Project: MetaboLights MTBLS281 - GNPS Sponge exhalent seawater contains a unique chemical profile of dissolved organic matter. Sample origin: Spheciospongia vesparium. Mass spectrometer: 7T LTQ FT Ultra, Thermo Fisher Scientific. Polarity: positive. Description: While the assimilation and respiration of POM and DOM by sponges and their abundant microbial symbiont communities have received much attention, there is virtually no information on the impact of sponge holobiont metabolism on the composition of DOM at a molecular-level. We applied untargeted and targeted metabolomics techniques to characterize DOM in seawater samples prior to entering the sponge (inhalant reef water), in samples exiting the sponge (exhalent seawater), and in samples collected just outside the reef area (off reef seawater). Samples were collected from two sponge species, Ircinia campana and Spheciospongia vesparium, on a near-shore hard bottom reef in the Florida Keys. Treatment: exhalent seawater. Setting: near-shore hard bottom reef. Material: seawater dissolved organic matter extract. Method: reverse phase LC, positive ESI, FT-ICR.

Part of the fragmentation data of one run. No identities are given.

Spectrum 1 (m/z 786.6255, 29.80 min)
769.5463 (0.18) 768.6533 (0.10) 750.5405 (0.09) 749.4233 (0.11) 744.4427 (0.35) 743.4031 (0.30) 742.2860 (0.24) 699.1621 (0.08) 690.2537 (0.12) 684.1055 (0.43)
663.3412 (1.00) 650.1128 (0.11) 626.3860 (0.14) 607.0940 (0.35) 603.9609 (0.22) 597.2286 (0.17) 572.5067 (0.22) 555.5269 (0.09) 536.2832 (0.08) 530.8033 (0.15)
520.2019 (0.14) 516.0931 (0.14) 495.3240 (0.10) 460.0543 (0.12) 446.9311 (0.42) 438.3401 (0.14) 423.4498 (0.10) 412.3175 (0.11) 398.4165 (0.20) 395.4630 (0.22)
393.1198 (0.10) 371.1974 (0.09) 324.2546 (0.08) 274.2295 (0.14) 266.9226 (0.16) 250.8273 (0.15)

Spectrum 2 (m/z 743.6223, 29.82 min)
727.8664 (0.13) 725.9525 (0.97) 725.3444 (1.00) 715.2846 (0.12) 711.3071 (0.17) 705.3608 (0.10) 701.0610 (0.12) 699.1953 (0.18) 685.2404 (0.13) 683.5640 (0.24)
675.3879 (0.09) 671.1448 (0.14) 659.4329 (0.12) 642.3429 (0.13) 628.2680 (0.11) 623.4176 (0.10) 616.1842 (0.19) 615.0925 (0.28) 612.3954 (0.12) 611.4868 (0.18)
607.0973 (0.13) 579.2525 (0.11) 568.0511 (0.22) 523.1968 (0.16) 489.3514 (0.43) 488.1000 (0.17) 416.9740 (0.11) 411.1467 (0.11) 403.2539 (0.14) 399.0841 (0.24)
363.2263 (0.09) 358.2419 (0.11) 337.0624 (0.11) 318.0717 (0.16) 267.0688 (0.10) 238.1487 (0.14)

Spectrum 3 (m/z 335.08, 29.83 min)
318.2104 (0.18) 317.1370 (1.00) 316.1891 (0.40) 308.2619 (0.05) 307.0461 (0.18) 306.1594 (0.10) 305.2309 (0.05) 299.0605 (0.05) 294.2081 (0.07) 293.1599 (0.12)
292.0157 (0.06) 291.0264 (0.21) 290.3623 (0.14) 289.0959 (0.41) 288.2455 (0.19) 279.2697 (0.06) 278.3385 (0.05) 277.2094 (0.09) 276.3405 (0.13) 275.2767 (0.11)
274.3360 (0.15) 273.3103 (0.07) 272.2684 (0.08) 271.1654 (0.05) 264.1391 (0.07) 262.0615 (0.07) 256.2701 (0.09) 252.1749 (0.05) 250.0615 (0.09) 248.1363 (0.08)
212.0302 (0.05) 209.9559 (0.06) 206.0636 (0.06) 190.0417 (0.08) 146.0757 (0.05) 141.0474 (0.06)

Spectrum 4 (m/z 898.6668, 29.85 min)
880.4731 (0.55) 854.1894 (1.00) 852.6449 (0.35) 851.7928 (0.24) 818.4974 (0.19) 792.4479 (0.19) 752.6251 (0.48) 723.8997 (0.33) 694.3294 (0.19) 685.1155 (0.56)
654.5414 (0.26) 626.5185 (0.44) 617.6084 (0.16) 596.2664 (0.31) 562.3677 (0.32) 549.2410 (0.43) 546.1931 (0.17) 544.5350 (0.30) 535.8321 (0.23) 519.3640 (0.30)
505.1945 (0.13) 496.2521 (0.21) 480.4992 (0.29) 464.1053 (0.41) 462.2420 (0.20) 457.5364 (0.30) 432.2036 (0.16) 421.1313 (0.14) 410.6700 (0.33) 408.3142 (0.42)
407.0393 (0.27) 392.1475 (0.70) 387.2960 (0.18) 376.3689 (0.21) 375.1928 (0.13) 358.4049 (0.51)

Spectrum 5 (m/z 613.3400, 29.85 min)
613.3357 (1.00) 604.1038 (0.05) 596.2627 (0.03) 595.2983 (0.19) 585.2837 (0.03) 577.7743 (0.02) 571.4341 (0.02) 570.3596 (0.03) 569.2346 (0.05) 566.8021 (0.01)
556.1220 (0.02) 555.2677 (0.02) 553.3345 (0.03) 552.5786 (0.02) 551.4177 (0.01) 533.4551 (0.03) 529.3599 (0.02) 525.2036 (0.02) 510.1119 (0.02) 498.1513 (0.02)
490.4752 (0.01) 486.1343 (0.02) 471.0426 (0.02) 465.0021 (0.01) 459.3038 (0.01) 453.2702 (0.04) 438.3471 (0.02) 425.3857 (0.01) 417.1969 (0.02) 333.1980 (0.02)
321.2268 (0.02) 310.3294 (0.02) 280.9753 (0.02) 266.1344 (0.02) 258.8057 (0.01) 202.9097 (0.01)

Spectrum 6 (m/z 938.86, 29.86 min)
920.2432 (0.31) 900.6012 (0.46) 894.4178 (0.25) 892.0625 (0.35) 876.5344 (0.41) 870.1705 (0.44) 866.3672 (0.39) 810.6640 (0.49) 810.0698 (0.83) 783.5446 (0.33)
708.5165 (0.48) 702.6500 (0.62) 680.5948 (0.48) 666.2812 (0.23) 660.1339 (0.19) 630.4096 (0.33) 566.0889 (0.35) 565.0937 (0.66) 552.9426 (0.16) 536.2220 (0.56)
510.3114 (0.89) 447.2173 (0.22) 431.0486 (0.80) 417.1899 (1.00) 348.8260 (0.45) 342.2255 (0.46) 340.2502 (0.38)

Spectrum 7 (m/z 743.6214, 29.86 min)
728.4904 (0.11) 727.1049 (0.21) 726.5629 (1.00) 726.0128 (0.42) 717.2631 (0.14) 706.5789 (0.19) 702.5026 (0.14) 701.3214 (0.15) 700.3088 (0.35) 688.2725 (0.35)
685.2356 (0.26) 676.0976 (0.28) 669.4219 (0.12) 664.2173 (0.20) 644.3319 (0.16) 630.9280 (0.19) 617.5007 (0.20) 613.5636 (0.23) 608.8129 (0.14) 600.8198 (0.14)
591.3455 (0.30) 580.2505 (0.13) 565.3467 (0.21) 517.2438 (0.53) 514.4814 (0.14) 498.2280 (0.12) 449.0798 (0.12) 440.2278 (0.13) 427.4147 (0.25) 412.0550 (0.12)
395.3604 (0.22) 390.9137 (0.16) 375.2675 (0.27) 373.2011 (0.18) 372.4088 (0.14) 319.2358 (0.14)

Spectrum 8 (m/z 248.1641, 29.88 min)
239.1882 (0.03) 233.0148 (0.06) 231.0267 (0.37) 230.1590 (1.00) 221.2030 (0.03) 220.2034 (0.30) 219.1213 (0.14) 218.1911 (0.16) 207.2051 (0.12) 206.1274 (0.21)
205.2152 (0.14) 204.1757 (0.19) 203.1352 (0.22) 202.1330 (0.20) 192.1181 (0.23) 190.1753 (0.12) 189.1066 (0.09) 188.1850 (0.17) 178.0979 (0.18) 177.0998 (0.03)
176.0038 (0.11) 174.1633 (0.13) 172.1771 (0.09) 165.9480 (0.05) 164.1287 (0.07) 162.0461 (0.08) 160.0683 (0.07) 152.0757 (0.04) 150.9347 (0.08) 148.9067 (0.04)
146.9868 (0.03) 146.0916 (0.04) 137.9085 (0.10) 136.1084 (0.04) 124.0724 (0.08) 123.0946 (0.03)

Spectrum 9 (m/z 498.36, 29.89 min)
481.2076 (0.23) 480.0929 (0.84) 471.3862 (0.12) 470.1799 (0.16) 462.2476 (0.13) 457.3480 (0.04) 456.4522 (0.07) 455.1998 (0.23) 454.0525 (0.14) 452.2803 (0.08)
443.3448 (0.05) 441.7691 (0.05) 441.2570 (0.05) 439.0982 (0.05) 438.2649 (1.00) 426.4269 (0.04) 424.2138 (0.06) 421.6889 (0.05) 418.0356 (0.05) 399.4033 (0.04)
397.1558 (0.08) 380.2755 (0.04) 371.0786 (0.05) 361.2371 (0.07) 356.1749 (0.05) 352.1776 (0.05) 325.1194 (0.05) 319.1668 (0.06) 300.3105 (0.04) 295.2581 (0.06)
292.2478 (0.04) 286.2317 (0.04) 243.0536 (0.04) 228.2238 (0.10) 210.2600 (0.07) 175.2251 (0.05)

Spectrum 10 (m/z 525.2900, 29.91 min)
509.6811 (0.10) 508.2283 (0.80) 507.2426 (1.00) 506.3935 (0.16) 497.3370 (0.28) 496.2580 (0.21) 493.2776 (0.11) 490.3983 (0.09) 489.2179 (0.16) 484.3584 (0.15)
481.2874 (0.80) 480.0895 (0.10) 467.0786 (0.19) 466.0640 (0.16) 465.1907 (0.36) 463.1978 (0.14) 452.1845 (0.16) 451.2632 (0.10) 439.3533 (0.16) 435.2041 (0.15)
430.2868 (0.24) 421.2463 (0.10) 419.1974 (0.17) 407.9298 (0.12) 393.1530 (0.13) 378.1886 (0.16) 360.2752 (0.08) 349.3328 (0.08) 345.2953 (0.11) 319.0992 (0.10)
290.2358 (0.15) 286.9221 (0.08) 281.0409 (0.15) 270.1488 (0.12) 259.1977 (0.10) 243.2247 (0.18)

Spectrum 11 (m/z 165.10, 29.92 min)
147.9524 (0.87) 146.9844 (0.24) 145.1021 (0.11) 137.9841 (0.04) 137.0890 (0.20) 123.8890 (1.00) 123.0414 (0.28) 122.0709 (0.10) 108.9218 (0.04) 82.8722 (0.23)
57.9963 (0.03)

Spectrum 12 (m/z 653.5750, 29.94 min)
636.5236 (0.25) 635.2925 (1.00) 625.6823 (0.16) 621.2875 (0.29) 617.3921 (0.25) 611.1520 (0.10) 609.3237 (0.19) 595.1024 (0.29) 593.1130 (0.16) 587.4007 (0.19)
585.1720 (0.20) 568.8354 (0.14) 557.2753 (0.25) 551.2314 (0.15) 545.4239 (0.13) 532.3687 (0.26) 525.1195 (0.31) 524.3883 (0.10) 521.2344 (0.18) 514.0351 (0.14)
513.2440 (0.13) 508.8926 (0.11) 502.9326 (0.11) 497.4328 (0.23) 493.2754 (0.15) 448.4942 (0.10) 438.8602 (0.24) 421.1718 (0.11) 390.2638 (0.11) 389.3204 (0.15)
386.1923 (0.13) 380.0801 (0.25) 366.0390 (0.13) 347.0184 (0.10) 323.2127 (0.10) 242.2205 (0.12)

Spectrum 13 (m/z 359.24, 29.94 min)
345.0584 (0.13) 342.2322 (0.85) 341.1775 (1.00) 340.3459 (0.49) 332.3112 (0.30) 331.2142 (0.31) 330.2219 (0.20) 329.3066 (0.09) 327.2487 (0.15) 324.2667 (0.14)
323.1123 (0.09) 317.8778 (0.10) 317.0628 (0.18) 316.1105 (0.20) 315.1423 (0.21) 314.0755 (0.54) 313.2896 (0.19) 312.1075 (0.11) 301.1805 (0.13) 300.1413 (0.29)
299.2018 (0.23) 298.2890 (0.10) 297.0799 (0.12) 288.1996 (0.13) 287.2410 (0.10) 283.1563 (0.10) 273.0104 (0.20) 270.2050 (0.08) 253.2505 (0.07) 248.0568 (0.11)
244.9998 (0.15) 232.0781 (0.07) 231.2195 (0.08) 208.1150 (0.08) 186.1219 (0.07) 164.9549 (0.08)

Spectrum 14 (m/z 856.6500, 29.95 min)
838.5450 (0.25) 818.9993 (0.69) 812.3086 (0.65) 811.0986 (0.53) 766.2552 (0.55) 733.4421 (0.14) 730.2804 (0.53) 720.4270 (0.37) 706.2960 (0.16) 673.4097 (0.42)
648.2012 (0.20) 640.2430 (0.39) 635.0867 (0.33) 622.3967 (0.42) 567.0673 (0.39) 558.2704 (0.50) 555.2300 (0.30) 553.0331 (0.54) 535.1508 (0.52) 530.1224 (0.23)
525.1835 (1.00) 509.5081 (0.31) 506.2984 (0.13) 497.0302 (0.14) 477.3254 (0.26) 453.5293 (0.25) 440.2462 (0.22) 439.3019 (0.18) 427.1806 (0.44) 416.2831 (0.39)
412.7021 (0.29) 392.4612 (0.28) 387.2423 (0.27) 380.0382 (0.19) 374.3761 (0.17) 361.2343 (0.67)

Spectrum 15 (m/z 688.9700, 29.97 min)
671.4011 (0.70) 670.1208 (1.00) 656.6230 (0.19) 653.4493 (0.22) 646.4832 (0.12) 645.4892 (0.18) 644.2128 (0.92) 643.4479 (0.35) 628.2554 (0.29) 627.3821 (0.13)
625.3345 (0.16) 605.4904 (0.10) 604.5365 (0.21) 579.5412 (0.17) 572.4826 (0.13) 571.3076 (0.30) 565.4508 (0.09) 563.5157 (0.14) 545.3841 (0.12) 530.2368 (0.10)
512.3786 (0.12) 506.6080 (0.24) 455.4766 (0.11) 439.1729 (0.16) 429.4817 (0.09) 411.4489 (0.09) 403.1396 (0.16) 388.0649 (0.25) 387.0576 (0.13) 386.2254 (0.11)
383.4121 (0.17) 382.1877 (0.12) 377.9435 (0.10) 377.2490 (0.14) 376.4206 (0.15) 310.9480 (0.10)

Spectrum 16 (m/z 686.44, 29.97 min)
669.3079 (0.70) 668.4614 (1.00) 658.2502 (0.32) 651.3687 (0.25) 650.4064 (0.18) 643.2861 (0.35) 642.3072 (0.52) 641.7615 (0.41) 631.6115 (0.33) 629.1263 (0.43)
615.4083 (0.30) 611.0654 (0.19) 606.8439 (0.36) 606.3385 (0.29) 558.5893 (0.44) 549.4790 (0.18) 548.3343 (0.26) 536.4896 (0.21) 518.4531 (0.40) 517.1970 (0.17)
516.3102 (0.24) 509.3857 (0.22) 488.9437 (0.49) 421.2836 (0.23) 401.8514 (0.51) 398.3201 (0.22) 392.4794 (0.18) 388.3652 (0.70) 385.9156 (0.23) 382.4214 (0.17)
372.4206 (0.29) 369.1071 (0.20) 349.2522 (0.18) 338.3640 (0.19) 299.2035 (0.29) 287.3482 (0.37)

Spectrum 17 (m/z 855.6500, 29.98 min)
837.4680 (0.25) 827.3565 (1.00) 819.0527 (0.15) 809.6110 (0.19) 808.9553 (0.20) 798.9105 (0.34) 795.4055 (0.38) 788.5270 (0.18) 785.2438 (0.25) 773.2183 (0.49)
721.4988 (0.27) 719.6785 (0.94) 719.0812 (0.27) 607.2847 (0.37) 603.6882 (0.12) 599.4078 (0.28) 555.9828 (0.35) 539.3660 (0.26) 528.9689 (0.49) 504.2757 (0.14)
503.1919 (0.16) 499.4636 (0.45) 477.1572 (0.37) 469.1860 (0.50) 449.3622 (0.17) 448.3157 (0.44) 445.4510 (0.21) 423.3097 (0.29) 411.1815 (0.37) 409.3552 (0.30)
383.3936 (0.45) 373.2411 (0.40) 369.4434 (0.21) 343.9185 (0.20) 325.2013 (0.25) 284.1253 (0.23)

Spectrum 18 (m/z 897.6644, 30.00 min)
879.1328 (0.12) 853.2810 (0.16) 847.2798 (0.11) 829.0150 (0.44) 812.4847 (0.32) 769.1975 (0.15) 643.5436 (0.20) 641.7908 (0.23) 583.2783 (0.18) 565.1988 (0.48)
549.3380 (0.25) 529.1883 (0.29) 522.1202 (0.72) 514.7981 (0.74) 488.1608 (0.23) 464.9455 (0.18) 458.9127 (0.42) 453.2229 (0.15) 441.2842 (0.11) 436.3777 (0.15)
424.1631 (0.38) 407.1970 (0.25) 394.1845 (1.00) 392.7584 (0.47) 365.0019 (0.57) 348.0107 (0.27) 309.0296 (0.17)

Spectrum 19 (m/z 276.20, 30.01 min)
274.0126 (0.05) 261.2551 (0.04) 260.1262 (0.05) 259.0725 (0.30) 258.0258 (1.00) 249.0476 (0.06) 248.2356 (0.33) 247.1979 (0.10) 246.1543 (0.09) 240.0203 (0.09)
234.9878 (0.08) 234.0650 (0.18) 233.1209 (0.17) 232.1473 (0.22) 231.1233 (0.14) 230.1449 (0.16) 220.2412 (0.05) 218.1910 (0.06) 217.2363 (0.07) 216.1449 (0.17)
214.2168 (0.10) 208.1779 (0.08) 207.2640 (0.08) 206.1922 (0.10) 204.2465 (0.16) 203.0692 (0.11) 202.2139 (0.06) 191.1431 (0.04) 190.2000 (0.13) 176.0818 (0.06)
174.9783 (0.06) 174.0598 (0.07) 162.0742 (0.04) 161.0407 (0.06) 150.1866 (0.08) 137.9702 (0.05)

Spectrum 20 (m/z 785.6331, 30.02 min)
768.1257 (0.17) 767.4871 (0.42) 753.3806 (0.25) 749.2183 (0.26) 743.5268 (0.63) 739.4133 (0.30) 738.4658 (0.24) 727.4635 (0.24) 725.4990 (0.21) 723.5269 (0.30)
717.5047 (0.20) 709.3528 (0.17) 701.6306 (0.40) 700.3261 (0.13) 683.1907 (1.00) 669.4172 (0.18) 654.8344 (0.32) 649.0439 (0.34) 639.3376 (0.15) 637.5184 (0.14)
623.3852 (0.28) 544.4955 (0.30) 533.1968 (0.13) 507.0859 (0.23) 494.0761 (0.21) 488.4778 (0.21) 476.7879 (0.15) 474.3689 (0.16) 463.3929 (0.19) 449.2537 (0.14)
447.2865 (0.16) 445.3965 (0.19) 427.0686 (0.15) 411.2883 (0.24) 354.2112 (0.20) 321.2485 (0.28)

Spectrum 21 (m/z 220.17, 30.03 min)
205.0672 (0.14) 204.1145 (0.63) 203.1559 (0.77) 202.1021 (1.00) 200.0468 (0.12) 198.8334 (0.06) 193.0999 (0.05) 192.1213 (0.37) 191.1844 (0.05) 189.1217 (0.10)
188.0022 (0.10) 179.0874 (0.16) 178.0087 (0.28) 177.1383 (0.22) 176.1127 (0.16) 175.1111 (0.07) 174.1679 (0.16) 171.8097 (0.05) 165.1555 (0.05) 164.0868 (0.22)
162.0085 (0.16) 161.0247 (0.10) 159.9690 (0.11) 158.1850 (0.04) 152.0050 (0.04) 151.1946 (0.03) 150.0089 (0.10) 146.9733 (0.11) 146.0770 (0.04) 138.0868 (0.03)
136.1256 (0.05) 114.1183 (0.06) 107.9378 (0.04) 98.0561 (0.05)

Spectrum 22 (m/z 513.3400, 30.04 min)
496.1467 (0.66) 495.2693 (1.00) 486.0614 (0.15) 485.1600 (0.30) 480.9996 (0.11) 478.3369 (0.13) 470.2789 (0.34) 469.1653 (0.86) 468.3945 (0.09) 466.9766 (0.15)
456.0420 (0.14) 455.1776 (0.25) 454.2235 (0.09) 453.1429 (0.16) 451.1568 (0.18) 442.2632 (0.21) 441.2415 (0.43) 419.1416 (0.09) 403.1679 (0.11) 397.3464 (0.09)
396.3957 (0.14) 390.1699 (0.13) 387.3069 (0.11) 385.2005 (0.16) 383.1064 (0.15) 372.1040 (0.12) 369.2845 (0.19) 365.1775 (0.09) 353.4277 (0.09) 352.1389 (0.18)
345.0765 (0.19) 341.3035 (0.21) 303.1635 (0.11) 295.0125 (0.24) 254.1465 (0.21) 241.1877 (0.08)

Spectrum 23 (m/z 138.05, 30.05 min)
122.9423 (0.07) 121.0259 (0.58) 119.8695 (0.31) 110.8759 (0.16) 110.0121 (1.00) 108.9189 (0.11) 108.1344 (0.05) 96.8926 (0.89) 95.9599 (0.57) 95.0269 (0.06)
85.0460 (0.04) 56.0123 (0.14)

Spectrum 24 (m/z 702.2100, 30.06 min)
684.3777 (1.00) 683.6622 (0.27) 674.4203 (0.16) 666.2154 (0.15) 659.2036 (0.31) 658.0817 (0.40) 621.3828 (0.17) 620.4623 (0.28) 574.2880 (0.27) 571.6538 (0.13)
566.9901 (0.43) 556.5494 (0.18) 527.4759 (0.17) 524.2682 (0.21) 501.1416 (0.39) 478.3341 (0.13) 469.1494 (0.21) 459.1643 (0.15) 457.8223 (0.34) 453.9825 (0.14)
449.1757 (0.27) 448.3694 (0.17) 445.2304 (0.15) 429.0895 (0.65) 419.8449 (0.20) 390.0562 (0.26) 371.1004 (0.53) 358.3166 (0.19) 349.1689 (0.18) 341.0263 (0.33)
308.8915 (0.17) 292.2117 (0.18) 268.0851 (0.15) 267.0887 (0.37) 243.1619 (0.21) 200.9934 (0.18)

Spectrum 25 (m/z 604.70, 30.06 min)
590.2631 (0.09) 587.1730 (1.00) 586.4470 (0.53) 577.2369 (0.23) 576.2278 (0.35) 569.4999 (0.27) 568.8665 (0.33) 560.2294 (0.33) 559.5538 (0.08) 547.5225 (0.27)
546.5627 (0.12) 545.3389 (0.48) 544.2886 (0.35) 543.0741 (0.18) 529.2531 (0.08) 525.6300 (0.09) 524.2151 (0.12) 521.3085 (0.09) 505.3146 (0.18) 504.5871 (0.10)
494.4023 (0.09) 493.1805 (0.11) 476.2951 (0.10) 462.3078 (0.09) 461.3877 (0.18) 459.0767 (0.11) 445.5101 (0.21) 443.1969 (0.12) 405.9681 (0.13) 387.3778 (0.16)
383.3343 (0.10) 375.2887 (0.23) 346.1571 (0.10) 327.9605 (0.15) 311.1099 (0.21) 258.0248 (0.16)

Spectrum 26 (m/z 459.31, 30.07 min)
444.3728 (0.07) 442.1684 (0.70) 441.0929 (1.00) 440.2947 (0.29) 431.9995 (0.08) 431.1970 (0.31) 427.2752 (0.07) 423.2666 (0.26) 417.2268 (0.09) 416.3315 (0.13)
415.0421 (0.34) 414.2299 (0.20) 413.1780 (0.16) 402.9767 (0.09) 400.1482 (0.12) 399.2504 (0.08) 387.1116 (0.14) 385.0745 (0.09) 382.9991 (0.07) 377.2117 (0.08)
375.2994 (0.08) 359.3224 (0.11) 349.1356 (0.09) 347.1648 (0.10) 345.2168 (0.10) 335.4032 (0.11) 333.1621 (0.08) 329.3668 (0.08) 313.1126 (0.11) 303.2003 (0.06)
298.9982 (0.09) 283.9315 (0.06) 269.9009 (0.10) 247.1357 (0.07) 235.0455 (0.07) 185.1937 (0.08)

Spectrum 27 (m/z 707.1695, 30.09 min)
689.8550 (0.13) 689.1626 (1.00) 679.0507 (0.13) 670.5281 (0.24) 669.8433 (0.10) 664.6799 (0.06) 663.6437 (0.08) 663.1299 (0.22) 662.4665 (0.11) 661.3682 (0.19)
657.1443 (0.09) 651.6861 (0.08) 649.3265 (0.07) 647.5481 (0.11) 639.5233 (0.13) 638.4792 (0.07) 624.0148 (0.08) 579.5555 (0.11) 579.0270 (0.29) 561.2276 (0.17)
536.4537 (0.08) 476.3386 (0.07) 474.2315 (0.07) 457.1668 (0.07) 445.4822 (0.08) 427.0249 (0.29) 384.2109 (0.09) 374.2201 (0.07) 357.3802 (0.08) 355.1168 (0.13)
343.3115 (0.07) 336.0358 (0.07) 325.1471 (0.09) 311.2232 (0.06) 304.1461 (0.07) 289.3157 (0.07)

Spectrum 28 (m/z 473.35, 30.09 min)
456.0931 (0.54) 455.2423 (0.50) 445.2437 (0.03) 440.2813 (0.03) 437.1809 (0.04) 431.1984 (0.93) 430.0799 (0.18) 429.2783 (0.19) 428.1802 (0.09) 427.2435 (0.15)
419.3252 (0.04) 417.1631 (0.03) 414.2449 (0.10) 413.3113 (1.00) 412.3651 (0.05) 399.1920 (0.04) 391.3493 (0.06) 389.1198 (0.06) 381.2564 (0.04) 362.9123 (0.06)
359.1985 (0.04) 349.3773 (0.03) 344.3217 (0.05) 332.1743 (0.04) 320.2330 (0.03) 319.1281 (0.03) 317.2241 (0.03) 315.2975 (0.05) 313.1248 (0.04) 311.2519 (0.04)
310.2254 (0.05) 304.3543 (0.04) 303.0894 (0.04) 284.1570 (0.04) 255.9742 (0.03) 224.0879 (0.06)

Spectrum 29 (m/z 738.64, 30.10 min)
722.4030 (0.17) 721.2708 (1.00) 720.2983 (0.49) 706.2289 (0.12) 696.3118 (0.11) 695.6968 (0.10) 693.5181 (0.43) 692.7362 (0.26) 689.1548 (0.11) 684.5482 (0.19)
681.1951 (0.10) 657.2231 (0.17) 655.2675 (0.20) 653.4022 (0.16) 635.4888 (0.14) 634.6700 (0.26) 627.4106 (0.15) 610.1503 (0.16) 603.5755 (0.10) 593.4022 (0.11)
578.3277 (0.11) 556.5507 (0.18) 546.1637 (0.14) 536.2258 (0.14) 535.5054 (0.17) 523.3444 (0.14) 521.3691 (0.11) 510.3397 (0.15) 503.0571 (0.18) 483.1628 (0.15)
470.3652 (0.14) 458.3962 (0.12) 429.2489 (0.18) 389.3944 (0.10) 356.3742 (0.33) 259.0538 (0.16)

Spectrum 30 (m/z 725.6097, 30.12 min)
708.8038 (0.09) 707.2411 (0.23) 701.6116 (0.04) 697.1011 (0.12) 695.1401 (0.05) 689.1467 (0.04) 682.7935 (0.07) 680.9017 (0.04) 679.2491 (0.10) 662.5706 (0.07)
657.1410 (0.09) 651.5869 (0.07) 615.3276 (0.09) 599.4128 (0.08) 597.3737 (0.18) 579.3133 (0.05) 551.1431 (0.07) 543.6587 (0.10) 539.8875 (0.04) 535.2952 (0.14)
529.8423 (0.06) 515.4131 (0.06) 473.2509 (0.11) 463.7043 (0.07) 461.3974 (0.05) 449.2302 (0.16) 445.2451 (0.13) 431.0435 (1.00) 424.0066 (0.07) 403.1626 (0.05)
385.0876 (0.08) 375.9738 (0.08) 369.1160 (0.05) 354.3607 (0.09) 283.0811 (0.06) 234.1844 (0.05)

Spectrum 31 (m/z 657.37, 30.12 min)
642.3135 (0.16) 640.2788 (0.62) 639.2580 (1.00) 630.4850 (0.26) 629.3776 (0.21) 621.3824 (0.53) 614.3362 (0.18) 613.4741 (0.43) 610.7834 (0.14) 599.2142 (0.49)
598.3992 (0.30) 596.4862 (0.30) 592.2545 (0.15) 571.4435 (0.35) 569.5022 (0.27) 546.1761 (0.25) 519.0151 (0.24) 511.0533 (0.16) 460.0449 (0.29) 447.4612 (0.48)
442.4561 (0.26) 435.8050 (0.17) 433.4484 (0.17) 391.2495 (0.50) 382.9413 (0.18) 377.1310 (0.21) 372.1884 (0.48) 366.2190 (0.14) 354.1132 (0.44) 349.1352 (0.24)
345.2589 (0.41) 332.9491 (0.19) 307.3835 (0.15) 306.2375 (0.21) 299.2686 (0.36) 232.9770 (0.16)

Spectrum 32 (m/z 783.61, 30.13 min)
768.7230 (0.34) 766.6681 (0.48) 765.8613 (0.34) 765.3345 (1.00) 764.7473 (0.26) 739.5182 (0.27) 738.9726 (0.46) 737.4451 (0.41) 723.2318 (0.34) 703.4892 (0.21)
683.3904 (0.26) 682.1952 (0.33) 655.2684 (0.45) 639.4951 (0.26) 637.3555 (0.36) 631.3945 (0.23) 611.5719 (0.45) 587.1995 (0.20) 554.9706 (0.21) 542.4920 (0.21)
530.2381 (0.16) 515.5942 (0.16) 491.2492 (0.21) 481.3490 (0.30) 473.4340 (0.22) 465.1202 (0.27) 462.0666 (0.24) 449.0934 (0.23) 447.4140 (0.23) 440.8453 (0.17)
408.3309 (0.21) 377.1691 (0.16) 358.9100 (0.25) 349.1600 (0.20) 332.2287 (0.23) 326.2014 (0.18)

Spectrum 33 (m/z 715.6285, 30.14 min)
697.4625 (0.75) 696.8842 (0.81) 688.3885 (0.74) 681.0082 (0.27) 680.3562 (0.85) 679.3860 (0.33) 671.5431 (0.50) 670.3430 (0.54) 659.9809 (0.28) 653.2417 (0.43)
647.9956 (0.33) 647.2850 (0.64) 641.9063 (0.39) 639.5854 (0.37) 623.7786 (0.26) 595.3138 (0.99) 587.6793 (0.27) 583.2228 (0.27) 569.3372 (1.00) 557.1818 (0.26)
554.3818 (0.39) 553.3925 (0.37) 549.5906 (0.64) 539.4779 (0.41) 488.2317 (0.31) 458.2883 (0.26) 444.9464 (0.26) 444.3907 (0.48) 387.9305 (0.39) 368.2811 (0.27)
360.3314 (0.31) 354.4151 (0.35) 289.3264 (0.27) 266.1415 (0.28) 248.2949 (0.53) 245.1670 (0.35)

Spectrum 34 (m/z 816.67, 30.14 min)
800.3167 (0.13) 798.6310 (0.19) 788.2652 (0.15) 786.3649 (0.04) 783.5853 (0.06) 778.5356 (0.06) 774.5776 (0.07) 772.4621 (0.26) 770.0980 (0.04) 758.8516 (0.06)
758.2380 (1.00) 757.5024 (0.03) 747.8372 (0.03) 742.0311 (0.05) 726.4239 (0.07) 689.3624 (0.05) 583.8749 (0.04) 565.0919 (0.06) 556.5077 (0.04) 543.4427 (0.03)
542.2393 (0.08) 541.1931 (0.16) 510.2517 (0.03) 507.2039 (0.05) 500.2843 (0.05) 490.1414 (0.05) 480.3389 (0.07) 474.3310 (0.04) 472.2455 (0.06) 440.9133 (0.03)
416.3026 (0.05) 403.2233 (0.06) 387.9521 (0.04) 365.1004 (0.08) 352.0080 (0.06)

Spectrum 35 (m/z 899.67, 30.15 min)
881.5435 (0.10) 880.4537 (0.23) 871.3679 (0.38) 863.3289 (0.56) 857.4957 (0.86) 853.1896 (0.90) 829.6950 (0.30) 808.6377 (0.19) 771.3346 (0.22) 769.7332 (0.51)
732.3787 (0.14) 723.2775 (0.32) 702.0792 (0.29) 693.4917 (0.62) 682.6203 (0.11) 664.1978 (0.41) 640.3704 (0.36) 624.1251 (0.24) 614.4167 (0.04) 603.2198 (0.15)
575.3383 (1.00) 569.4622 (0.17) 560.2083 (0.31) 542.2880 (0.15) 509.0399 (0.17) 498.4821 (0.34) 465.1219 (0.24) 463.3333 (0.06) 447.0649 (0.27) 440.2420 (0.36)
439.2954 (0.49) 437.1160 (0.13) 419.3702 (0.24) 413.3212 (0.39) 400.7399 (0.38) 332.9749 (0.14)

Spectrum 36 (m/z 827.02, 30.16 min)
808.6970 (0.45) 808.1595 (1.00) 799.2938 (0.22) 791.4539 (0.17) 790.5681 (0.35) 783.1812 (0.40) 782.4763 (0.38) 780.7538 (0.27) 767.3986 (0.20) 766.5779 (0.20)
765.2995 (0.33) 753.6628 (0.39) 752.6462 (0.22) 739.3945 (0.20) 735.3660 (0.23) 696.7339 (0.37) 683.3054 (0.27) 674.3410 (0.20) 665.4347 (0.23) 663.5701 (0.26)
647.4736 (0.24) 643.6797 (0.26) 640.3176 (0.35) 606.2593 (0.54) 588.3832 (0.23) 576.3514 (0.21) 552.5497 (0.33) 526.3170 (0.22) 515.2288 (0.23) 494.2858 (0.22)
461.1810 (0.24) 443.3654 (0.25) 419.1064 (0.36) 390.1512 (0.33) 370.3834 (0.30) 333.2538 (0.27)

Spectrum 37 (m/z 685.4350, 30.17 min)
685.4289 (1.00) 668.2896 (0.22) 667.1957 (0.24) 666.4813 (0.27) 661.8862 (0.15) 656.0563 (0.14) 649.3521 (0.20) 646.1151 (0.18) 641.2336 (0.69) 640.3564 (0.22)
639.5646 (0.71) 623.6307 (0.24) 609.2430 (0.19) 602.2770 (0.31) 597.4127 (0.28) 594.7946 (0.17) 582.3167 (0.16) 580.9022 (0.26) 573.4517 (0.20) 565.4987 (0.38)
557.2613 (0.15) 556.0018 (0.25) 541.2617 (0.19) 524.3148 (0.20) 493.7845 (0.24) 484.2766 (0.33) 469.3332 (0.22) 467.0633 (0.21) 447.0013 (0.29) 435.2548 (0.24)
429.6954 (0.16) 377.0793 (0.19) 375.0488 (0.23) 372.1359 (0.16) 360.9746 (0.14) 258.1722 (0.15)

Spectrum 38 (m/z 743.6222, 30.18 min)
743.6281 (0.12) 725.2720 (1.00) 692.3491 (0.14) 686.3840 (0.16) 684.6398 (0.12) 683.3137 (0.38) 675.3226 (0.35) 667.1379 (0.13) 645.2000 (0.14) 641.3878 (0.38)
615.0279 (0.29) 578.3527 (0.16) 574.0817 (0.13) 571.7613 (0.19) 569.5523 (0.41) 553.4643 (0.22) 549.2974 (0.45) 535.2607 (0.27) 533.2235 (0.13) 530.1367 (0.16)
524.0084 (0.24) 490.2656 (0.13) 489.4419 (0.39) 485.2648 (0.18) 475.3092 (0.17) 471.4560 (0.38) 457.3196 (0.17) 421.3266 (0.18) 393.3483 (0.14) 392.0927 (0.16)
383.3651 (0.12) 380.2427 (0.16) 365.1051 (0.23) 308.0547 (0.14) 251.3153 (0.17) 221.1351 (0.21)

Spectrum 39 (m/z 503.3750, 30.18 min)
487.0496 (1.00) 486.1920 (0.48) 485.2706 (0.71) 476.2314 (0.16) 475.1203 (0.08) 474.3396 (0.10) 471.4786 (0.08) 467.3300 (0.13) 462.4252 (0.08) 461.0976 (0.14)
460.1234 (0.40) 459.1822 (0.41) 458.0945 (0.11) 457.2120 (0.35) 449.1382 (0.10) 447.1726 (0.18) 445.1964 (0.19) 441.1113 (0.08) 435.1253 (0.10) 429.1516 (0.10)
428.1755 (0.09) 418.0609 (0.11) 412.1073 (0.10) 390.0814 (0.09) 376.1031 (0.09) 375.3069 (0.13) 372.2253 (0.07) 367.3539 (0.10) 361.0363 (0.09) 358.0264 (0.15)
329.2372 (0.18) 326.9964 (0.08) 300.1394 (0.07) 269.0483 (0.08) 207.0049 (0.24) 192.8865 (0.30)

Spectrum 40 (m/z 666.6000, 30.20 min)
653.2644 (0.16) 649.1869 (0.57) 648.3512 (1.00) 638.3499 (0.32) 636.3233 (0.14) 630.9075 (0.12) 630.3329 (0.13) 623.4786 (0.13) 622.3601 (0.30) 621.1102 (0.11)
619.9543 (0.35) 610.2160 (0.34) 607.2508 (0.14) 602.0861 (0.14) 581.2503 (0.16) 569.4274 (0.15) 564.3500 (0.12) 549.9221 (0.12) 541.3423 (0.19) 538.1826 (0.16)
532.2280 (0.20) 522.5715 (0.14) 521.1765 (0.23) 516.5656 (0.22) 499.3162 (0.14) 492.3383 (0.18) 464.4158 (0.23) 441.2548 (0.15) 439.7139 (0.18) 429.5029 (0.14)
412.2258 (0.19) 361.4285 (0.16) 331.1645 (0.15) 315.2456 (0.14) 285.2569 (0.12) 222.2301 (0.13)
